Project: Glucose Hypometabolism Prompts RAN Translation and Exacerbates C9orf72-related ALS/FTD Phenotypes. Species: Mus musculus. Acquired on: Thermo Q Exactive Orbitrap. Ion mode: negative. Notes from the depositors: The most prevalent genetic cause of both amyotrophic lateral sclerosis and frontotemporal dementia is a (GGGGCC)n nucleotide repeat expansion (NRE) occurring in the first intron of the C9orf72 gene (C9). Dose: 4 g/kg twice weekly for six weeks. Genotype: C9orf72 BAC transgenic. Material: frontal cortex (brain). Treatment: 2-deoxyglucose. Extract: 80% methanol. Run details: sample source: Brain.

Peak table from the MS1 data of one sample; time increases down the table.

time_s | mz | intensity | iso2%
456 | 172.958 | 3.3e5 | -
456 | 232.979 | 1.1e5 | -
456 | 208.935 | 7.3e4 | -
456 | 235.954 | 5.8e4 | -
456 | 258.075 | 5.2e4 | -
456 | 132.868 | 3.7e4 | -
456 | 193.072 | 3.1e4 | -
456 | 154.947 | 3.0e4 | -
457 | 322.060 | 1.8e5 | -
457 | 196.028 | 1.4e5 | -
457 | 153.031 | 7.5e4 | -
457 | 194.997 | 4.1e4 | -
457 | 370.115 | 3.7e4 | -
457 | 344.111 | 3.0e4 | -
458 | 340.071 | 3.7e5 | -
458 | 352.141 | 3.1e5 | -
458 | 222.098 | 2.0e5 | -
458 | 189.004 | 1.9e5 | -
458 | 339.086 | 6.1e4 | -
458 | 381.031 | 5.3e4 | -
458 | 285.094 | 5.3e4 | -
458 | 173.957 | 4.0e4 | -
459 | 287.051 | 2.6e5 | -
459 | 253.031 | 1.4e5 | -
459 | 385.148 | 1.4e5 | -
459 | 289.048 | 9.1e4 | -
459 | 124.004 | 7.9e4 | -
459 | 427.117 | 6.6e4 | -
459 | 147.946 | 6.4e4 | -
459 | 125.900 | 3.9e4 | -
459 | 383.131 | 3.2e4 | -
461 | 447.159 | 6.6e4 | -
461 | 350.109 | 5.7e4 | -
461 | 199.072 | 5.3e4 | -
461 | 269.050 | 3.9e4 | -
461 | 284.268 | 3.0e4 | -
461 | 127.897 | 2.9e4 | -
461 | 323.063 | 2.6e4 | -
462 | 352.088 | 2.3e5 | -
462 | 334.078 | 1.0e5 | -
